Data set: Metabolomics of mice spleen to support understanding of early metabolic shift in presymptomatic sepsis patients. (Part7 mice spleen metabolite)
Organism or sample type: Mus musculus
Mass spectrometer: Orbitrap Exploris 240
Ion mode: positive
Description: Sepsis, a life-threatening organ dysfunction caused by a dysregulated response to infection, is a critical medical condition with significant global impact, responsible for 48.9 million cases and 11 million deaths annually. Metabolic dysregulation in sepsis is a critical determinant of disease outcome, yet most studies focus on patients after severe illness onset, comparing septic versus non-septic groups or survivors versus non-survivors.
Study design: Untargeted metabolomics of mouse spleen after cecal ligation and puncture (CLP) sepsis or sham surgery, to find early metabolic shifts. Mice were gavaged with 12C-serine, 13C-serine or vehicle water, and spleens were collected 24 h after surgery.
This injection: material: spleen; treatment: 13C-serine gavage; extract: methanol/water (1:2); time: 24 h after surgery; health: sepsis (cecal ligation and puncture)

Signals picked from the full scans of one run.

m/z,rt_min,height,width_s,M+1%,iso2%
749.633,5.33,3.5e5,4,-,-
724.431,5.33,3.4e5,3,-,-
375.188,5.34,2.1e6,3,18,-
359.229,5.34,2.1e6,3,-,-
116.071,5.34,1.0e6,4,-,-
292.169,5.34,9.3e5,3,-,-
297.108,5.34,8.6e5,3,-,-
388.256,5.34,8.1e5,3,-,-
501.267,5.34,7.3e5,3,-,-
347.192,5.34,6.9e5,3,-,-
153.041,5.34,6.7e5,3,-,-
430.277,5.34,6.1e5,3,28,-
539.326,5.34,5.9e5,3,109,-
462.785,5.34,5.7e5,3,50,-
397.169,5.34,5.3e5,3,-,-
397.219,5.34,4.9e5,3,-,-
452.740,5.34,4.7e5,3,56,-
543.999,5.34,4.3e5,3,77,-
403.253,5.34,3.9e5,3,-,-
389.203,5.34,3.5e5,3,-,-
417.199,5.34,3.4e5,2,-,-
385.256,5.34,3.3e5,7,-,-
369.174,5.34,2.8e5,2,-,-
517.977,5.35,3.1e6,3,91,-
201.123,5.35,1.9e6,3,-,-
363.753,5.35,1.1e6,3,46,-
776.462,5.35,1.1e6,3,76,-
391.182,5.35,9.5e5,3,-,-
373.256,5.35,8.4e5,3,-,-
311.124,5.35,7.9e5,3,-,-
572.324,5.35,7.9e5,3,87,-
235.658,5.35,6.4e5,3,-,-
293.113,5.35,5.6e5,3,-,-
389.251,5.35,5.6e5,3,-,-
350.219,5.35,5.2e5,3,-,-
429.745,5.35,4.4e5,3,-,-
391.236,5.35,3.6e5,3,-,-
446.016,5.35,3.6e5,3,-,-
216.142,5.35,3.1e5,9,-,-
534.278,5.36,2.6e6,3,26,9
520.772,5.36,1.9e6,3,63,-
316.127,5.36,1.5e6,3,-,-
782.416,5.36,1.3e6,3,37,-
279.134,5.36,1.2e6,3,-,-
294.689,5.36,7.7e5,3,-,-
373.281,5.36,5.8e5,3,-,-
130.086,5.36,4.9e5,3,-,-
556.260,5.36,4.8e5,2,-,-
594.685,5.36,4.7e5,3,156,-
377.714,5.36,4.6e5,3,-,-
429.495,5.36,4.1e5,3,-,-
203.139,5.36,3.9e5,3,-,-
389.237,5.36,3.1e5,4,-,-
291.119,5.36,2.9e5,3,-,-
499.239,5.37,2.3e6,3,23,-
565.761,5.37,9.8e5,3,62,-
531.176,5.37,7.7e5,3,27,-
266.092,5.37,7.4e5,3,-,-
290.171,5.37,7.3e5,3,-,-
275.125,5.37,6.7e5,3,-,-
90.055,5.37,3.7e5,3,-,-
491.609,5.37,3.5e5,3,63,-
285.091,5.37,2.9e5,3,-,-
734.030,5.38,3.5e5,4,-,-
271.182,5.38,3.3e5,4,-,-
733.829,5.38,3.1e5,4,-,-
490.786,5.40,1.0e6,3,41,-
524.767,5.40,8.2e5,3,45,-
517.262,5.40,6.9e5,3,-,-
348.177,5.40,6.8e5,3,-,-
366.214,5.40,6.0e5,3,-,-
459.255,5.40,3.6e5,3,-,-
424.212,5.40,2.9e5,3,-,-
411.224,5.41,2.6e6,3,42,-
359.265,5.41,1.4e6,3,-,-
485.359,5.41,8.9e5,3,-,-
455.261,5.41,8.0e5,3,46,-
584.297,5.41,7.2e5,3,84,-
683.875,5.41,6.3e5,4,82,-
375.235,5.41,4.9e5,3,-,-
456.252,5.41,4.8e5,4,82,-
388.220,5.41,4.0e5,3,-,-
278.117,5.42,1.6e6,3,-,-
407.229,5.42,3.8e5,5,-,-
599.327,5.42,2.9e5,3,-,-
467.741,5.43,2.8e6,3,50,-
282.142,5.43,1.3e6,3,-,-
345.250,5.43,1.1e6,3,-,-
343.198,5.43,7.2e5,3,-,-
144.066,5.43,4.1e5,3,-,-
161.092,5.43,4.0e5,3,-,-
420.714,5.43,3.9e5,3,-,-
548.651,5.43,3.1e5,2,-,-
88.112,5.44,1.8e6,3,-,-
298.115,5.44,1.2e6,3,-,-
349.659,5.44,9.3e5,3,-,-
495.286,5.44,8.9e5,3,68,-
546.987,5.44,8.2e5,3,80,-
225.087,5.44,7.4e5,3,-,-
393.250,5.44,5.5e5,3,-,-
337.080,5.44,5.5e5,3,-,-
235.111,5.44,5.4e5,3,-,-
583.283,5.44,5.3e5,3,-,-
820.231,5.44,5.2e5,3,-,-
656.387,5.44,4.5e5,3,-,-
292.145,5.44,3.8e5,3,-,-
819.980,5.44,3.7e5,3,148,-
656.588,5.44,3.6e5,3,-,-
388.255,5.44,3.4e5,3,-,-
71.086,5.44,3.1e5,3,-,-
338.171,5.45,2.3e6,3,17,-
391.201,5.45,1.4e6,3,-,-
360.701,5.45,1.1e6,3,-,-
241.118,5.45,8.3e5,3,-,-
274.091,5.45,6.4e5,3,-,-
318.202,5.45,5.9e5,5,-,-
467.259,5.45,4.7e5,3,-,-
259.129,5.45,3.2e5,3,-,-
728.033,5.45,3.0e5,3,-,-
347.193,5.45,2.8e5,3,-,-
465.292,5.46,3.0e6,3,45,-
247.129,5.46,2.9e6,3,10,-
288.203,5.46,9.8e5,3,-,-
512.651,5.46,6.9e5,3,68,-
253.107,5.46,5.8e5,3,-,-
338.187,5.46,5.5e5,3,-,-
675.368,5.46,5.2e5,3,-,-
739.961,5.46,5.0e5,3,81,-
303.095,5.46,4.8e5,3,-,-
359.228,5.46,4.7e5,2,-,-
553.814,5.46,4.4e5,4,42,-
120.081,5.46,3.6e5,4,-,-
620.011,5.46,3.3e5,2,134,-
361.198,5.47,2.3e6,3,-,-
493.644,5.47,1.9e6,3,78,-
340.198,5.47,1.0e6,5,-,-
386.186,5.47,3.4e5,3,-,-
557.353,5.47,3.2e5,3,60,-
369.545,5.47,3.0e5,3,55,-
279.137,5.47,2.8e5,4,-,-
342.159,5.48,1.4e6,3,-,-
401.287,5.48,5.5e5,3,-,-
683.311,5.48,4.2e5,3,-,-
137.046,5.48,3.7e5,3,-,-
444.318,5.48,2.8e5,3,-,-
373.706,5.50,2.0e6,3,37,-
320.175,5.50,1.9e6,3,-,-
199.144,5.50,1.2e6,3,-,-
310.140,5.50,9.3e5,3,-,-
418.266,5.50,6.1e5,3,-,-
472.949,5.50,6.0e5,3,89,-
252.159,5.50,6.0e5,6,-,-
581.804,5.50,5.9e5,3,41,-
581.553,5.50,5.0e5,3,109,-
612.304,5.50,3.6e5,3,-,-
593.353,5.50,3.2e5,4,84,-
274.140,5.50,2.9e5,3,-,-
219.134,5.51,1.9e6,3,-,-
389.690,5.51,1.3e6,4,38,-
310.174,5.51,1.2e6,3,-,-
746.404,5.51,1.0e6,3,-,-
775.068,5.51,9.3e5,3,112,-
354.115,5.51,5.7e5,3,-,-
303.166,5.51,5.2e5,3,-,-
708.920,5.51,4.9e5,3,88,-
778.374,5.51,4.3e5,3,-,-
434.280,5.51,4.1e5,3,-,-
748.444,5.51,2.9e5,3,-,-
570.667,5.51,2.7e5,4,-,-
416.227,5.52,3.1e6,3,-,-
231.134,5.52,2.7e6,3,12,-
157.110,5.52,1.3e6,3,-,-
281.053,5.52,1.1e6,3,14,-
196.118,5.52,8.9e5,3,-,-
690.884,5.52,8.1e5,3,68,-
387.272,5.52,7.3e5,3,-,-
156.104,5.52,5.4e5,3,-,-
640.378,5.52,4.9e5,3,59,-
563.005,5.52,4.6e5,3,132,-
357.250,5.52,4.3e5,7,-,-
126.118,5.52,4.2e5,3,-,-
530.954,5.52,4.2e5,3,92,-
644.303,5.52,4.1e5,3,-,-
402.271,5.52,4.0e5,3,-,-
359.229,5.52,3.9e5,3,-,-
137.087,5.52,3.9e5,3,-,-
325.148,5.52,3.6e5,3,-,-
460.925,5.52,3.3e5,4,83,-
290.171,5.52,2.9e5,4,-,-
485.188,5.53,3.0e6,3,25,-
104.053,5.53,2.9e6,2,-,-
81.033,5.53,1.5e6,3,-,-
117.055,5.53,1.1e6,3,-,-
359.240,5.53,1.0e6,3,-,-
99.044,5.53,9.2e5,3,-,-
818.082,5.53,5.8e5,3,94,-
384.722,5.53,5.5e5,3,-,-
614.064,5.53,5.2e5,3,-,-
613.813,5.53,4.6e5,3,72,-
286.176,5.53,4.6e5,5,-,-
